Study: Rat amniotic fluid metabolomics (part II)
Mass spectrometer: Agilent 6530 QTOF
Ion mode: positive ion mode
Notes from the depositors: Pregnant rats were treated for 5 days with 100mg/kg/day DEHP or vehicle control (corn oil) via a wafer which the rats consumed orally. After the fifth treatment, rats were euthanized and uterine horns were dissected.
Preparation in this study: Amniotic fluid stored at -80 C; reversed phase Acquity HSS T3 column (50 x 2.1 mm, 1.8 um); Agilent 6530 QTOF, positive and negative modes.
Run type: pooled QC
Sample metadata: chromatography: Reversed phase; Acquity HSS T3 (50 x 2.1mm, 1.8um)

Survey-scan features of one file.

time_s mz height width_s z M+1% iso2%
377 245.096 1.2e4 7 - - -
377 267.080 5.4e3 7 1 16 -
377 923.012 2.4e3 182 1 21 -
377 184.995 2.4e3 5 - - -
377 144.002 2.6e3 6 - - -
378 132.004 4.0e3 189 - - -
379 203.140 2.2e3 6 - - -
379 160.134 5.2e3 5 1 12 -
381 171.099 2.5e3 8 - - -
381 61.008 2.1e3 8 - - -
381 127.037 2.0e3 7 - - -
382 217.040 2.2e3 9 - - -
382 385.127 3.1e3 7 1 23 -
384 143.034 2.0e3 30 - - -
384 128.987 2.4e3 56 - - -
388 184.995 2.6e3 9 - - -
388 252.107 3.2e3 7 - - -
389 129.983 3.8e3 27 - - -
389 233.093 3.3e3 6 1 19 -
390 185.128 2.0e3 5 - - -
393 170.990 2.2e3 32 - - -
396 329.138 3.2e3 7 - - -
396 369.133 4.5e3 8 1 22 -
396 85.043 2.2e3 44 - - -
397 182.566 3.0e3 8 - - -
397 259.086 5.4e3 5 1 13 -
397 59.050 2.8e3 4 - - -
397 155.038 2.8e3 5 - - -
398 139.112 7.6e3 5 1 12 -
398 127.557 5.1e3 5 - - -
398 118.552 2.4e3 5 - - -
399 116.029 2.0e3 73 - - -
401 263.125 2.0e3 4 - - -
401 184.998 2.5e3 22 - - -
404 183.064 2.7e3 6 - - -
404 140.068 2.1e3 180 - - -
409 149.004 2.5e3 31 - - -
409 196.096 2.5e3 7 - - -
410 246.020 2.2e3 5 - - -
413 255.128 6.3e3 4 1 25 -
415 116.982 2.2e3 15 - - -
415 197.114 2.0e3 5 - - -
416 207.100 2.8e3 5 - - -
419 215.130 3.0e3 5 - - -
420 128.987 2.5e3 23 - - -
422 349.184 7.2e3 5 1 19 4
422 260.186 4.2e3 5 - - -
423 149.004 2.2e3 27 - - -
424 297.139 4.0e3 4 - - -
424 184.994 2.6e3 13 - - -
425 299.154 4.0e3 5 - - -
428 85.043 2.2e3 4 - - -
429 196.095 5.2e3 6 - - -
429 184.998 2.5e3 10 - - -
429 127.984 2.2e3 7 - - -
429 127.041 2.0e3 3 - - -
430 174.112 4.3e3 7 - - -
434 151.037 2.5e3 183 - - -
434 263.126 2.4e3 5 - - -
437 215.126 6.1e3 5 - - -
437 116.032 2.0e3 5 - - -
438 127.986 2.6e3 89 - - -
439 242.176 2.2e3 5 - - -
441 211.129 2.3e3 3 - - -
442 143.033 2.3e3 67 - - -
443 311.131 3.3e3 6 - - -
443 184.997 2.7e3 9 - - -
444 182.566 8.4e3 6 - - -
445 283.133 1.1e4 6 1 15 10
445 329.139 8.5e3 6 1 22 -
445 426.124 3.6e3 6 1 41 -
445 203.078 3.4e3 7 2 28 -
445 284.136 2.5e3 7 - - -
446 215.125 2.5e3 8 - - -
447 215.127 2.0e3 4 - - -
447 136.041 2.0e3 4 - - -
448 184.995 2.5e3 7 - - -
456 184.998 2.7e3 12 - - -
458 377.147 4.4e3 4 1 21 -
458 181.085 2.5e3 6 - - -
458 147.058 6.0e3 6 1 15 -
460 211.144 9.9e3 4 1 11 -
461 362.242 5.0e3 8 1 22 -
462 166.085 2.1e3 7 - - -
462 208.098 4.2e3 6 - - -
462 230.080 3.6e3 6 - - -
466 184.996 2.8e3 6 - - -
467 115.957 2.0e3 5 - - -
473 211.142 2.2e3 4 - - -
474 239.091 3.9e3 5 - - -
475 85.043 2.4e3 45 - - -
477 393.210 6.9e3 4 1 22 -
477 194.118 5.5e3 140 - - -
478 143.033 2.3e3 44 - - -
479 222.960 2.0e3 26 - - -
483 85.043 2.6e3 10 - - -
483 115.959 2.4e3 128 - - -
486 211.144 5.5e3 5 1 17 -
487 151.036 2.2e3 8 - - -
488 923.008 2.2e3 5 - - -
488 184.995 3.3e3 36 - - -
489 275.080 3.3e3 4 1 16 -
489 253.101 2.0e3 6 - - -
490 282.012 2.0e3 8 - - -
490 209.126 2.0e3 5 - - -
493 225.111 5.7e3 5 - - -
493 142.052 3.1e3 6 - - -
493 167.105 2.5e3 5 - - -
493 226.108 3.2e3 8 - - -
493 204.124 3.0e3 7 - - -
500 170.989 2.1e3 34 - - -
501 746.386 2.7e3 2 2 79 -
501 85.043 2.5e3 11 - - -
501 383.432 2.1e3 4 - - -
501 383.183 2.0e3 5 2 34 -
503 128.987 3.0e3 71 - - -
504 176.070 3.1e3 5 - - -
504 176.072 2.5e3 6 - - -
507 177.069 2.2e3 6 - - -
508 412.209 3.8e3 8 - - -
509 429.090 4.3e3 7 1 31 -
509 483.121 2.8e3 8 1 32 -
509 434.189 2.2e3 6 - - -
510 271.080 1.0e4 5 - - -
510 737.255 6.8e3 6 1 43 32
510 190.089 6.5e3 8 2 30 -
510 773.230 6.0e3 7 1 46 48
510 203.580 5.4e3 8 - - -
510 347.151 4.9e3 4 1 26 -
510 467.150 3.7e3 9 - - -
510 368.125 2.4e3 6 - - -
511 427.090 1.1e4 7 1 25 -
511 885.333 9.6e3 4 2 116 -
511 299.165 9.5e3 6 1 22 -
511 731.237 7.9e3 7 1 44 14
511 301.144 6.4e3 5 - - -
511 304.123 5.9e3 6 2 41 -
511 335.123 5.4e3 6 2 41 -
511 297.149 5.1e3 5 1 25 -
511 747.209 4.0e3 5 1 47 -
511 777.242 3.7e3 7 1 80 34
511 221.132 3.7e3 6 1 23 -
511 162.053 3.6e3 8 - - -
511 385.106 3.3e3 6 1 27 -
511 237.127 3.2e3 6 - - -
511 409.124 2.8e3 7 - - -
511 447.077 2.7e3 7 1 25 -
511 933.286 2.2e3 6 2 104 -
511 723.256 2.1e3 5 2 99 -
511 478.089 2.0e3 7 1 35 -
511 234.581 9.6e3 8 2 28 -
511 741.243 6.5e3 6 2 96 -
511 473.114 5.5e3 7 1 35 13
511 904.308 5.0e3 4 2 102 -
511 214.070 3.9e3 8 - - -
511 485.123 2.6e3 7 - - -
511 746.203 2.5e3 6 - - -
511 181.085 2.2e3 10 - - -
511 731.736 2.0e3 7 - - -
512 432.105 5.5e3 8 - - -
512 204.561 4.3e3 8 - - -
512 160.570 2.5e3 7 - - -
513 191.571 5.1e3 8 - - -
513 169.576 5.0e3 8 - - -
513 211.095 5.5e3 7 - - -
513 219.101 2.3e3 6 - - -
513 558.166 2.1e3 8 2 77 -
516 148.076 4.4e3 5 - - -
516 158.999 4.4e3 11 - - -
518 184.993 3.0e3 6 - - -
520 211.096 2.2e3 4 - - -
523 260.090 2.4e3 6 - - -
523 238.108 3.6e3 5 - - -
523 115.958 2.0e3 25 - - -
525 437.237 5.9e3 4 1 22 -
529 594.294 3.2e3 13 - - -
530 594.044 4.4e3 12 - - -
532 593.795 3.6e3 13 - - -
532 85.043 2.6e3 35 - - -
534 143.997 4.2e3 34 - - -
534 140.068 2.3e3 32 - - -
535 205.568 8.1e3 5 2 26 -
535 226.082 5.6e3 4 2 33 -
535 245.129 4.0e3 4 1 20 -
535 214.573 2.7e3 5 - - -
535 286.152 2.5e3 6 1 25 -
535 267.117 2.3e3 5 - - -
535 366.193 2.2e3 5 - - -
536 371.147 9.8e3 4 1 25 7
536 433.119 7.3e3 5 1 27 -
536 241.158 5.8e3 4 1 22 -
536 204.086 4.8e3 5 2 35 -
536 368.140 2.8e3 4 2 37 -
536 161.578 2.2e3 6 - - -
536 183.573 5.9e3 6 2 24 -
540 192.066 5.0e3 7 1 21 -
543 144.985 2.0e3 11 - - -
544 85.043 2.7e3 4 - - -
546 184.996 3.1e3 8 - - -
546 149.004 2.8e3 38 - - -
